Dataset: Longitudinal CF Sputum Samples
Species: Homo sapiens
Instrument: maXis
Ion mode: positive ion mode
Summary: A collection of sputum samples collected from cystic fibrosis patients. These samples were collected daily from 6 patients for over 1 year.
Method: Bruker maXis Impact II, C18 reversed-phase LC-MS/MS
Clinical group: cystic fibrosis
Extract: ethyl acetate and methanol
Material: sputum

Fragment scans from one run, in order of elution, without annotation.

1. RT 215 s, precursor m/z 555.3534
[120.0828,17]
[147.1133,10]
[173.1314,8]
[215.1395,13]
[218.1497,20]
[229.1582,9]
[258.1451,11]
[297.1534,9]
[496.3660,12]
[555.3525,100]

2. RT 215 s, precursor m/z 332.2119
[110.0743,63]
[120.0838,36]
[149.0592,39]
[207.1263,25]
[209.1054,44]
[225.1719,28]
[227.1170,55]
[235.1184,100]
[242.1986,27]
[306.1567,29]

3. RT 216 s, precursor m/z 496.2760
[86.0993,52]
[129.1050,54]
[173.0579,100]
[187.1430,51]
[201.1195,56]
[215.1387,87]
[217.0827,57]
[233.1501,93]
[302.0981,85]
[496.2756,54]

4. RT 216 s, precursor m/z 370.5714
[155.0835,32]
[218.1483,21]
[225.1716,29]
[235.1196,21]
[242.1994,52]
[270.1922,56]
[284.1258,70]
[285.1300,16]
[331.2346,17]
[355.2787,100]

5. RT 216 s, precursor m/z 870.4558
[398.1629,20]
[497.2314,29]
[622.2844,11]
[628.3295,100]
[629.3286,21]
[640.2923,33]
[721.3478,14]
[739.3644,24]
[740.3641,19]
[870.4540,65]

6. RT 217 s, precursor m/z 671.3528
[187.1460,23]
[199.1079,25]
[201.1215,34]
[214.1593,11]
[215.1415,16]
[227.1041,100]
[244.1597,12]
[326.1697,56]
[443.2482,58]
[565.7455,11]

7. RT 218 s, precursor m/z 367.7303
[86.1009,40]
[110.0754,42]
[157.1327,25]
[166.0610,25]
[207.1251,28]
[209.1049,38]
[235.1193,100]
[242.1972,31]
[306.1570,52]
[355.2812,31]

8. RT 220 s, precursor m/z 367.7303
[86.1005,22]
[110.0753,17]
[157.1345,22]
[166.0638,24]
[207.1259,23]
[209.1041,26]
[219.0863,10]
[235.1198,100]
[236.1218,17]
[306.1555,27]

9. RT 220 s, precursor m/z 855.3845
[239.1037,17]
[350.1339,15]
[368.1424,17]
[531.2108,23]
[736.3396,17]
[736.8428,13]
[741.3472,39]
[742.3466,15]
[764.8583,12]
[855.3878,100]

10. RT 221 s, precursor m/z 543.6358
[120.0668,18]
[120.0828,22]
[129.1111,21]
[226.1184,20]
[229.1557,41]
[230.1579,21]
[301.1670,18]
[316.1879,26]
[511.3627,19]
[543.6422,100]

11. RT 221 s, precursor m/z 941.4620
[211.1441,19]
[411.2520,11]
[503.2487,21]
[531.2064,12]
[574.3162,9]
[703.3645,11]
[741.3455,100]
[742.3469,42]
[743.3497,14]
[941.4553,67]

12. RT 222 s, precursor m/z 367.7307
[86.1005,58]
[110.0751,18]
[120.0828,21]
[157.1343,61]
[166.0629,29]
[181.1101,18]
[207.1241,30]
[209.1045,38]
[235.1189,100]
[306.1566,17]

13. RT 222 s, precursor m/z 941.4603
[211.1441,12]
[298.1765,13]
[411.2683,13]
[503.2435,17]
[531.2040,36]
[575.3264,12]
[703.3608,12]
[741.3455,100]
[742.3434,44]
[941.4626,55]

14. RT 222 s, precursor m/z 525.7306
[129.1049,40]
[130.0673,24]
[159.0921,37]
[245.0771,18]
[260.1960,40]
[273.1335,100]
[301.1308,22]
[508.6970,23]
[517.2371,21]
[525.7285,20]

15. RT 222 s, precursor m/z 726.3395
[129.1037,15]
[199.1808,8]
[243.1684,7]
[493.2715,7]
[698.2999,7]
[723.3611,13]
[724.0323,7]
[724.3690,9]
[724.4326,7]
[726.3349,100]

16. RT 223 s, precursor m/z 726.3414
[129.1057,9]
[226.1156,6]
[578.5851,6]
[652.8275,6]
[717.3453,7]
[723.0469,5]
[724.0325,7]
[724.3580,20]
[724.4019,7]
[726.3361,100]

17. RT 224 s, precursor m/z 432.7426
[120.0841,27]
[129.1051,100]
[157.0650,49]
[175.0730,47]
[201.1219,27]
[203.0666,57]
[242.1872,43]
[263.1372,28]
[313.1520,45]
[341.2535,28]

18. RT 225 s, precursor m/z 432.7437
[120.0828,38]
[129.1039,100]
[157.0599,29]
[201.1263,18]
[203.0649,32]
[242.1855,36]
[256.1645,18]
[260.0882,35]
[265.1523,17]
[341.2540,22]

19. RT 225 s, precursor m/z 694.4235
[187.1111,23]
[223.1555,57]
[242.1512,26]
[251.1513,62]
[342.1997,31]
[361.1984,66]
[379.2069,64]
[492.2925,68]
[563.3294,36]
[694.4205,100]

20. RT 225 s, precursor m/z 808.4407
[229.1559,4]
[349.1436,4]
[448.2260,5]
[528.3021,8]
[669.7246,4]
[686.8752,4]
[742.8939,5]
[766.7207,4]
[805.4158,5]
[808.4401,100]

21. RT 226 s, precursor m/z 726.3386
[129.1037,10]
[226.1202,3]
[240.1349,3]
[244.1304,4]
[294.1798,4]
[355.1574,2]
[717.3478,3]
[723.3708,2]
[724.3711,2]
[726.3373,100]

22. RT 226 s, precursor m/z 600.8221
[116.0737,81]
[226.1172,55]
[297.1923,60]
[325.1872,43]
[333.6856,43]
[382.2083,88]
[430.7408,52]
[444.2596,81]
[472.2534,100]
[535.2856,52]

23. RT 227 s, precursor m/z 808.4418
[185.1654,11]
[580.3475,16]
[658.7863,11]
[793.4587,14]
[804.9149,11]
[805.4076,13]
[806.3899,19]
[806.4590,16]
[806.9064,19]
[808.4309,100]

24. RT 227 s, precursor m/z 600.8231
[116.0732,100]
[297.1911,53]
[325.1860,40]
[333.6823,51]
[382.2099,45]
[438.2413,55]
[444.2605,71]
[472.2539,80]
[535.2885,61]
[569.3055,47]

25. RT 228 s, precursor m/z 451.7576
[120.0825,11]
[128.1073,11]
[173.1299,100]
[201.1248,11]
[230.0774,20]
[254.1622,14]
[288.2020,14]
[304.1630,11]
[401.2286,19]
[417.2450,11]

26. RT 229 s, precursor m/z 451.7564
[132.1062,9]
[173.1292,100]
[201.1239,20]
[230.0787,9]
[254.1624,14]
[293.1624,8]
[302.1720,14]
[351.6969,11]
[373.2354,8]
[401.2299,28]

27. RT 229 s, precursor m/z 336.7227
[86.1002,12]
[132.1048,18]
[169.1092,21]
[197.1036,27]
[214.1312,25]
[282.1949,18]
[299.2174,100]
[300.2209,16]
[327.2137,32]
[328.2171,13]

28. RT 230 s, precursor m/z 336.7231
[112.0893,21]
[169.1054,19]
[186.1376,20]
[188.0753,25]
[197.1081,26]
[214.1328,33]
[282.1938,23]
[299.2180,100]
[310.1953,23]
[327.2171,41]

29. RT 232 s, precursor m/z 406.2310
[86.1011,67]
[127.0891,73]
[132.1063,42]
[155.0839,100]
[169.1341,51]
[197.1287,38]
[245.1904,49]
[252.1378,61]
[284.1612,39]
[323.2028,42]

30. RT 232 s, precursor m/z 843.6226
[229.1570,4]
[501.1854,6]
[568.5540,4]
[711.2883,6]
[749.5139,4]
[767.8253,4]
[774.3547,8]
[827.8480,5]
[841.4487,5]
[843.6238,100]

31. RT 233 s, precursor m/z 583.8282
[118.0896,41]
[189.1233,42]
[200.1019,90]
[214.1193,53]
[229.1540,43]
[317.1821,59]
[325.1842,56]
[453.2473,58]
[498.2951,50]
[526.2947,100]

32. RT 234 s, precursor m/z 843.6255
[832.6142,1]
[838.8656,1]
[839.6293,1]
[839.8669,1]
[843.6237,100]

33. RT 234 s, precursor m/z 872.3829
[279.1326,2]
[572.2253,1]
[843.3736,1]
[843.6183,2]
[843.8939,2]
[844.1210,2]
[844.3937,1]
[862.1197,1]
[870.3981,1]
[872.3824,100]

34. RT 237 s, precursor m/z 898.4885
[244.1286,11]
[410.2418,11]
[438.2283,26]
[636.3070,11]
[654.3112,23]
[655.3032,9]
[749.3922,10]
[754.4323,29]
[767.3975,35]
[898.4897,100]

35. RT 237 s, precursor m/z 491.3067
[86.1011,27]
[102.0589,26]
[155.0842,31]
[203.1399,50]
[215.1423,29]
[284.1233,100]
[285.1261,24]
[383.2780,58]
[468.3682,53]
[486.2572,47]

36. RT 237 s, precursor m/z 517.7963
[103.0585,23]
[120.0823,72]
[166.0900,20]
[173.1291,100]
[201.0889,75]
[201.1255,69]
[205.0962,26]
[300.1853,20]
[311.1357,23]
[389.2165,31]

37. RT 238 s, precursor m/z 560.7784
[120.0829,33]
[132.1065,33]
[186.0910,42]
[201.1201,27]
[223.1081,100]
[251.1055,62]
[302.1301,22]
[316.1491,27]
[380.1418,69]
[398.1619,55]

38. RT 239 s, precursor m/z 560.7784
[223.1077,100]
[224.1096,24]
[231.1687,29]
[251.1027,59]
[380.1438,79]
[381.1494,38]
[398.1649,73]
[399.1656,21]
[493.2279,31]
[511.2534,18]

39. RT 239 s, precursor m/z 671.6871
[120.0823,13]
[130.0672,15]
[136.0770,23]
[159.0929,12]
[263.1386,100]
[264.1453,13]
[323.1675,13]
[585.3016,10]
[669.4935,13]
[669.7136,11]

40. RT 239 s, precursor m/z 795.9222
[229.1545,26]
[263.1404,63]
[295.1828,13]
[323.1651,27]
[585.3037,69]
[586.2982,15]
[665.3547,15]
[792.4258,16]
[794.3796,15]
[795.9237,100]

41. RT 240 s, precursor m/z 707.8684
[86.0994,32]
[415.2547,88]
[416.2550,22]
[562.3140,23]
[583.7816,41]
[640.3183,47]
[640.8304,46]
[649.3287,31]
[649.8320,24]
[707.8679,100]

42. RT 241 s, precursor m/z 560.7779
[86.1013,22]
[132.1055,21]
[223.1077,92]
[231.1707,32]
[251.1022,69]
[380.1461,100]
[381.1470,22]
[398.1677,61]
[493.2328,20]
[497.2371,29]

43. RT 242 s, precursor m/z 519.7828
[86.0988,38]
[120.0849,30]
[132.1047,31]
[215.1390,100]
[235.1200,76]
[243.1340,41]
[279.1706,30]
[287.1334,27]
[293.1121,42]
[398.1764,31]

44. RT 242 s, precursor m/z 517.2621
[86.1009,41]
[120.0832,27]
[132.1033,100]
[215.1388,82]
[233.1495,39]
[235.1174,68]
[243.1332,32]
[265.1221,28]
[287.1366,34]
[398.1692,53]

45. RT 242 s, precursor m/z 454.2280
[86.0997,31]
[114.0591,29]
[132.1035,34]
[229.1575,56]
[230.0778,100]
[272.1612,55]
[277.1168,33]
[315.1661,34]
[343.1592,98]
[417.1736,30]

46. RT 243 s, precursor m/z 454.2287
[86.0996,28]
[113.0728,24]
[120.0828,49]
[132.1026,45]
[184.0719,24]
[229.1533,27]
[230.0783,100]
[272.1605,20]
[277.1216,38]
[343.1617,82]

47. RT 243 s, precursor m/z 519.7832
[129.1053,18]
[132.1047,33]
[207.1230,21]
[215.1400,100]
[235.1181,63]
[243.1342,21]
[398.1761,25]
[399.2590,19]
[459.2335,21]
[477.2515,16]

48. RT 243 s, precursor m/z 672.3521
[130.0687,12]
[159.0934,23]
[263.1378,100]
[264.1387,12]
[323.1733,14]
[328.1995,14]
[441.2802,19]
[449.7206,14]
[604.8094,14]
[656.3922,25]

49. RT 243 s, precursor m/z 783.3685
[183.1490,36]
[211.1449,52]
[369.1398,72]
[370.1419,31]
[415.2327,100]
[416.2330,28]
[466.1916,49]
[467.1933,19]
[551.2817,38]
[579.2715,18]

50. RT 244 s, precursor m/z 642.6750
[229.1543,34]
[263.1377,100]
[264.1434,18]
[283.1416,24]
[284.1409,16]
[310.2105,12]
[323.1679,13]
[342.2023,15]
[528.2770,12]
[585.3160,18]

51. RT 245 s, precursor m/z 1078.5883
[453.2382,25]
[641.3574,100]
[642.3644,48]
[754.4276,12]
[762.4047,36]
[764.4243,10]
[891.4924,16]
[961.5066,12]
[1029.5096,10]
[1078.5847,16]

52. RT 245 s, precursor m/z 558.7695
[120.0823,16]
[129.1026,24]
[185.1245,14]
[201.1266,17]
[245.1878,14]
[314.1694,13]
[316.1458,14]
[509.2371,29]
[509.7387,22]
[558.7694,100]

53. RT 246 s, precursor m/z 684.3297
[120.0864,17]
[217.1179,11]
[332.1465,11]
[427.2586,11]
[556.3054,17]
[662.2991,12]
[670.3416,15]
[672.0980,12]
[679.6929,12]
[684.3249,100]

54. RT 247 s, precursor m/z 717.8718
[182.0812,6]
[212.1363,5]
[263.1377,100]
[264.1393,24]
[323.1704,8]
[342.2025,4]
[474.2811,4]
[585.3079,12]
[596.8098,5]
[717.8615,7]

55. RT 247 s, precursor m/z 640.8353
[120.0862,13]
[217.1358,11]
[229.1516,29]
[263.1383,100]
[264.1428,13]
[394.2081,12]
[513.3040,9]
[585.2985,24]
[586.2998,14]
[638.8665,10]

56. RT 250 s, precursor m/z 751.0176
[197.1281,25]
[313.1281,30]
[420.1867,31]
[508.2310,27]
[630.3284,26]
[673.9730,28]
[681.3080,100]
[745.0224,31]
[745.6686,25]
[748.3918,24]

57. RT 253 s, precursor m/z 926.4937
[233.1291,6]
[458.2373,6]
[556.3270,5]
[632.3412,16]
[633.3397,6]
[780.4186,13]
[812.4359,6]
[922.0078,100]
[923.0138,86]
[924.0176,17]

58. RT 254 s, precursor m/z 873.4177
[388.0967,34]
[473.1838,16]
[501.1814,71]
[502.1835,18]
[572.2181,100]
[573.2209,22]
[643.2534,85]
[644.2575,20]
[756.3367,19]
[757.3450,13]

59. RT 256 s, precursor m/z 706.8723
[240.1019,20]
[265.1526,34]
[357.1784,68]
[428.2148,58]
[563.8098,36]
[564.3124,20]
[613.3408,52]
[624.3414,20]
[662.4087,20]
[706.8746,100]

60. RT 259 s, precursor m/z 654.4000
[185.0943,11]
[215.1355,13]
[229.1187,48]
[229.1475,18]
[230.1188,17]
[235.1083,11]
[342.2045,100]
[343.1948,22]
[393.1754,11]
[628.3560,12]
